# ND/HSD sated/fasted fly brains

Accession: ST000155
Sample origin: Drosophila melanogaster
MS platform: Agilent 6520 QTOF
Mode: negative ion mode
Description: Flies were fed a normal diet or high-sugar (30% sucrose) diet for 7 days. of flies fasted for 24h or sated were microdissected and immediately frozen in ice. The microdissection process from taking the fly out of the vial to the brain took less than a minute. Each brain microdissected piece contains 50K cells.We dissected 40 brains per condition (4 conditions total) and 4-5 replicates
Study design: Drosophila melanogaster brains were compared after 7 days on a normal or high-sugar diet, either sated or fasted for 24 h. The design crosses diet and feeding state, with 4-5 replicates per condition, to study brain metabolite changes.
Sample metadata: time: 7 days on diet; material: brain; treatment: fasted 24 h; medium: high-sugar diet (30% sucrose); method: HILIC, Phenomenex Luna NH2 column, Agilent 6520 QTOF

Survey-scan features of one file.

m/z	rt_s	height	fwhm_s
360.968	1395	7.7e2	18
295.886	1395	7.5e2	64
317.889	1395	6.7e2	8
372.863	1396	1.7e3	75
339.896	1396	1.2e3	118
455.835	1397	1.5e3	70
354.853	1397	1.4e3	19
353.858	1397	1.2e3	64
708.774	1397	7.0e2	15
283.264	1397	6.4e2	31
639.783	1398	1.3e3	98
655.793	1399	1.1e3	75
413.861	1400	1.5e3	6
254.959	1400	7.1e2	18
350.854	1400	7.0e2	13
683.789	1400	6.4e2	26
559.810	1401	7.1e2	35
138.937	1403	1.5e3	47
330.845	1403	6.9e2	8
270.930	1404	1.1e3	9
208.073	1404	8.7e2	11
168.964	1404	7.4e2	15
191.020	1405	7.6e2	13
521.993	1405	7.6e2	6
276.881	1406	8.2e2	27
308.509	1407	1.6e3	10
176.981	1407	6.6e2	6
317.888	1408	9.5e2	19
983.997	1408	9.0e2	85
312.986	1408	8.1e2	8
538.804	1408	6.7e2	13
379.908	1409	1.2e3	101
253.020	1409	1.2e3	23
235.924	1409	8.3e2	7
332.892	1409	7.6e2	10
309.006	1409	6.6e2	12
399.863	1410	1.2e3	81
432.829	1410	9.8e2	142
252.924	1411	1.3e3	90
838.744	1411	7.8e2	26
208.068	1411	6.8e2	11
176.045	1412	1.1e3	94
157.122	1412	7.1e2	9
364.890	1413	9.5e2	69
734.767	1416	9.7e2	31
348.858	1416	6.8e2	16
319.888	1418	8.1e2	11
478.837	1418	7.6e2	37
550.767	1418	7.4e2	28
372.969	1418	7.1e2	60
287.909	1418	6.4e2	24
521.985	1419	1.1e3	36
330.849	1419	1.0e3	23
726.790	1419	7.0e2	42
354.956	1420	9.0e2	45
198.998	1420	8.7e2	19
287.916	1420	6.7e2	10
285.100	1420	6.6e2	14
208.072	1421	8.3e2	9
356.992	1421	7.3e2	86
435.081	1422	6.9e2	12
150.940	1423	1.0e3	87
478.835	1423	8.6e2	18
275.882	1423	7.4e2	21
283.266	1423	6.8e2	26
291.087	1424	1.2e3	15
198.954	1425	1.1e3	55
276.881	1425	8.0e2	22
260.920	1426	1.3e3	77
734.775	1427	9.8e2	10
345.010	1429	6.8e2	23
314.896	1431	1.3e3	34
984.005	1431	7.4e2	6
550.771	1431	7.3e2	8
521.842	1431	6.4e2	60
354.855	1432	1.2e3	12
254.956	1432	8.0e2	17
330.906	1433	1.5e3	39
356.847	1433	6.6e2	56
176.929	1434	1.2e3	11
838.750	1434	8.0e2	12
761.767	1435	1.0e3	103
291.082	1435	8.1e2	11
479.971	1435	7.2e2	13
708.777	1435	6.8e2	38
457.830	1436	1.9e3	5
637.789	1436	1.0e3	14
313.902	1437	7.1e2	50
358.881	1438	1.3e3	61
804.763	1438	6.9e2	17
214.913	1439	1.9e3	20
254.907	1439	1.6e3	119
374.855	1439	1.2e3	7
390.867	1439	1.2e3	44
272.881	1439	1.1e3	26
314.900	1439	1.1e3	6
270.933	1439	9.4e2	5
554.816	1440	1.2e3	25
134.973	1440	9.1e2	24
716.762	1440	7.8e2	61
742.754	1440	7.1e2	16
348.856	1440	6.8e2	9
759.770	1441	1.2e3	153
502.836	1441	1.2e3	109
285.049	1441	1.1e3	30
595.796	1441	9.5e2	34
864.737	1441	7.3e2	79
413.875	1442	1.5e3	12
260.918	1442	1.3e3	11
983.995	1442	9.7e2	56
198.998	1442	8.4e2	13
337.064	1442	7.1e2	57
786.755	1443	7.2e2	70
254.904	1445	1.3e3	9
700.798	1445	1.3e3	120
353.857	1445	1.1e3	40
332.895	1445	8.4e2	7
621.821	1445	7.8e2	13
276.930	1446	8.0e2	20
699.796	1447	8.0e2	45
597.817	1447	7.3e2	20
459.828	1448	8.9e2	13
417.867	1448	8.2e2	11
208.071	1448	8.0e2	14
254.908	1449	1.5e3	21
640.783	1449	1.1e3	61
314.893	1450	1.1e3	13
198.955	1450	9.4e2	19
330.848	1450	7.7e2	21
152.931	1450	6.5e2	14
196.907	1451	1.5e3	23
176.932	1451	1.2e3	17
630.798	1451	7.1e2	32
399.863	1452	1.3e3	16
521.979	1452	9.2e2	24
596.818	1453	1.6e3	86
374.858	1453	1.4e3	9
260.921	1454	1.4e3	20
354.856	1454	1.2e3	39
379.908	1454	9.7e2	18
726.786	1454	8.3e2	38
595.801	1455	9.6e2	19
313.902	1455	7.2e2	12
537.807	1456	8.5e2	87
379.912	1458	1.0e3	11
378.988	1458	8.1e2	27
597.823	1458	7.6e2	9
314.900	1459	1.2e3	7
276.881	1459	7.1e2	27
734.770	1461	1.2e3	54
272.885	1461	1.1e3	12
176.934	1461	8.0e2	5
550.768	1461	7.2e2	69
699.801	1461	6.8e2	16
521.987	1461	6.4e2	10
295.888	1461	6.4e2	19
593.776	1462	6.6e2	18
155.062	1463	1.0e3	17
612.785	1464	1.3e3	138
317.892	1464	7.3e2	33
313.899	1464	7.2e2	7
408.876	1464	6.4e2	39
399.863	1465	1.1e3	35
968.001	1465	1.0e3	15
233.047	1465	7.1e2	9
413.874	1466	1.4e3	14
716.766	1466	9.2e2	10
348.854	1466	6.8e2	26
604.813	1467	7.2e2	132
319.887	1468	7.1e2	30
212.912	1469	9.8e2	14
735.770	1469	7.1e2	40
521.978	1469	6.8e2	7
276.877	1469	6.8e2	12
270.932	1470	8.9e2	17
452.828	1470	6.7e2	35
254.905	1471	1.3e3	15
254.956	1471	9.0e2	29
640.781	1472	9.4e2	50
192.901	1473	1.7e3	9
291.084	1473	8.1e2	27
431.834	1473	7.9e2	132
554.812	1474	9.7e2	22
478.836	1475	8.4e2	62
392.856	1475	7.8e2	28
381.905	1475	7.2e2	53
556.804	1475	6.4e2	58
596.816	1476	1.6e3	15
270.935	1476	9.9e2	8
561.810	1476	7.0e2	20
276.931	1477	8.3e2	43
701.797	1477	7.6e2	73
621.824	1478	8.8e2	110
364.889	1478	8.5e2	44
260.918	1479	1.3e3	29
168.963	1479	9.3e2	20
378.992	1479	7.6e2	10
372.963	1479	6.4e2	20
390.863	1480	8.5e2	14
337.063	1480	7.4e2	39
